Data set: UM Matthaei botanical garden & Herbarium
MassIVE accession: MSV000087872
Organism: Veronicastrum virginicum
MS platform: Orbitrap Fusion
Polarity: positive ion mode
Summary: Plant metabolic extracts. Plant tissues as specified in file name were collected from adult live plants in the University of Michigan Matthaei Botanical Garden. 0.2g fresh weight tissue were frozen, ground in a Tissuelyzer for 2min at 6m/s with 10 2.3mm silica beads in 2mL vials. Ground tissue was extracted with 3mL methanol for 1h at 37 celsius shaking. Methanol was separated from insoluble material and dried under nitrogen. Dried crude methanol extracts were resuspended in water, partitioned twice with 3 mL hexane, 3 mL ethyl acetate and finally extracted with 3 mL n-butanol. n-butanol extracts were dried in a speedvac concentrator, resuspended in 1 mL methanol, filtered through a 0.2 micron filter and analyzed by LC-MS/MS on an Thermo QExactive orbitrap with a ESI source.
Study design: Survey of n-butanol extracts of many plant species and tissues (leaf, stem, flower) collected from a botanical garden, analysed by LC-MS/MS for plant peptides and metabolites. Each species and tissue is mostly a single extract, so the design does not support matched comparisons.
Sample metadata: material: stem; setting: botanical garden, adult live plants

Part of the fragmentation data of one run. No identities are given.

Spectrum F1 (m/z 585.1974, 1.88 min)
205.0676; 4 / 334.7841; 1 / 395.1327; 40 / 403.1183; 29 / 585.1978; 100

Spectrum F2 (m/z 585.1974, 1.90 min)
205.0676; 4 / 395.1327; 43 / 403.1187; 28 / 421.1299; 1 / 585.1979; 100

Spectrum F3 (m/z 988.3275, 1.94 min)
129.0547; 5 / 245.0804; 6 / 273.0753; 44 / 301.0701; 100 / 447.1279; 23

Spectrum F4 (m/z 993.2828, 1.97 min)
160.1070; 4 / 185.9923; 5 / 334.7896; 7 / 503.1123; 12 / 537.2853; 5 / 746.3198; 8 / 831.2308; 12 / 993.2821; 100

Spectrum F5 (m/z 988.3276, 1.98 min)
85.0289; 3 / 129.0547; 4 / 245.0806; 7 / 273.0753; 45 / 301.0702; 100 / 447.1279; 22

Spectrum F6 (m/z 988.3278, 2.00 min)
129.0545; 3 / 245.0805; 6 / 273.0752; 41 / 301.0702; 100 / 447.1279; 21

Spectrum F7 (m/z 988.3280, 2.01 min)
129.0546; 4 / 245.0799; 8 / 273.0753; 45 / 301.0703; 100 / 447.1284; 20

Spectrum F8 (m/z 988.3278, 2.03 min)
129.0546; 3 / 245.0799; 7 / 273.0751; 48 / 301.0702; 100 / 447.1280; 22

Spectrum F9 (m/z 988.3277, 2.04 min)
85.0288; 4 / 129.0545; 3 / 245.0805; 7 / 273.0752; 47 / 301.0701; 100 / 447.1278; 19

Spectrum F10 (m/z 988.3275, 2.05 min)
85.0289; 3 / 129.0545; 3 / 245.0809; 7 / 273.0753; 42 / 301.0702; 100 / 447.1280; 22

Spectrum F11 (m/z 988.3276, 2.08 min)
129.0544; 3 / 245.0807; 7 / 273.0751; 46 / 301.0701; 100 / 447.1275; 21

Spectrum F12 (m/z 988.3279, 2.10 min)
245.0808; 8 / 273.0752; 49 / 301.0700; 100 / 334.7415; 5 / 447.1273; 23

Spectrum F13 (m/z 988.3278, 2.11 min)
245.0813; 9 / 273.0751; 44 / 301.0700; 100 / 334.6951; 9 / 447.1280; 26 / 746.4853; 5

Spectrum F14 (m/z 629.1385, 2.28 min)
85.0288; 9 / 149.0588; 5 / 219.0179; 26 / 237.0274; 19 / 329.0538; 25 / 338.0158; 5 / 347.0651; 7 / 357.0487; 100 / 363.0629; 5 / 375.0599; 14

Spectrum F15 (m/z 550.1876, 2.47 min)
167.0550; 6 / 225.0423; 8 / 239.0948; 23 / 242.1015; 42 / 295.1034; 4 / 299.0616; 4 / 334.6998; 9 / 369.1193; 4 / 423.0067; 4 / 550.1909; 100

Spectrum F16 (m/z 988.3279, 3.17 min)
85.0286; 3 / 245.0806; 6 / 273.0752; 50 / 301.0702; 100 / 334.7384; 10 / 334.7765; 5 / 447.1282; 18 / 746.3987; 7

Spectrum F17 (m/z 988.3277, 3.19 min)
245.0801; 7 / 273.0754; 36 / 301.0702; 100 / 334.7002; 4 / 334.7396; 9 / 447.1281; 22 / 898.9791; 3

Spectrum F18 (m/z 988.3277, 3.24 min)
129.0540; 4 / 245.0802; 10 / 273.0750; 46 / 273.1027; 4 / 301.0702; 100 / 334.7318; 8 / 447.1282; 20 / 746.5797; 3

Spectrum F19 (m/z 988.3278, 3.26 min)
129.0546; 4 / 245.0812; 10 / 273.0752; 44 / 301.0702; 100 / 447.1276; 18

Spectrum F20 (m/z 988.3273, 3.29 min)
245.0808; 7 / 273.0750; 47 / 301.0700; 100 / 447.1270; 21

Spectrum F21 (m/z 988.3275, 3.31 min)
129.0549; 3 / 245.0809; 7 / 273.0753; 44 / 301.0703; 100 / 447.1270; 19

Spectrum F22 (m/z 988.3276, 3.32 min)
129.0543; 3 / 245.0805; 6 / 273.0750; 42 / 301.0701; 100 / 447.1272; 21

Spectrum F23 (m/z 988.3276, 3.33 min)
245.0798; 8 / 273.0752; 48 / 301.0701; 100 / 447.1272; 22

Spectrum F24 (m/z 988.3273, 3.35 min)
85.0288; 3 / 245.0802; 6 / 273.0752; 43 / 301.0702; 100 / 447.1273; 19

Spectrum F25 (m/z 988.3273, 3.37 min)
245.0798; 7 / 273.0752; 44 / 301.0701; 100 / 447.1281; 18

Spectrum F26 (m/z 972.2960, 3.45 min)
111.0441; 6 / 257.0435; 10 / 285.0388; 100 / 367.0805; 7 / 395.0765; 10 / 413.0869; 9 / 431.0962; 57 / 637.2592; 5 / 836.1929; 5 / 914.4109; 4

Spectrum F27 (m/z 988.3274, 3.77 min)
203.9289; 5 / 245.0821; 5 / 273.0755; 50 / 301.0706; 100 / 445.2549; 5 / 447.1283; 28 / 473.3331; 5 / 487.8831; 5 / 611.3751; 5 / 886.3091; 5

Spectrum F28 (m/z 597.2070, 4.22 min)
130.0497; 4 / 176.0703; 34 / 288.0863; 7 / 305.1126; 100 / 417.1539; 4 / 597.2048; 12

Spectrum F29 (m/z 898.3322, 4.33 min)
137.0595; 7 / 177.0544; 100 / 179.0700; 8 / 201.0544; 23 / 323.1142; 9 / 325.1068; 26 / 337.1066; 14 / 355.1169; 36 / 471.1651; 14 / 519.1846; 9

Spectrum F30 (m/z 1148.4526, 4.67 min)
167.0700; 53 / 175.0751; 100 / 193.0857; 62 / 205.0857; 56 / 235.0961; 20 / 265.1066; 33 / 341.1378; 43 / 353.1378; 30 / 355.1536; 36 / 401.1594; 15
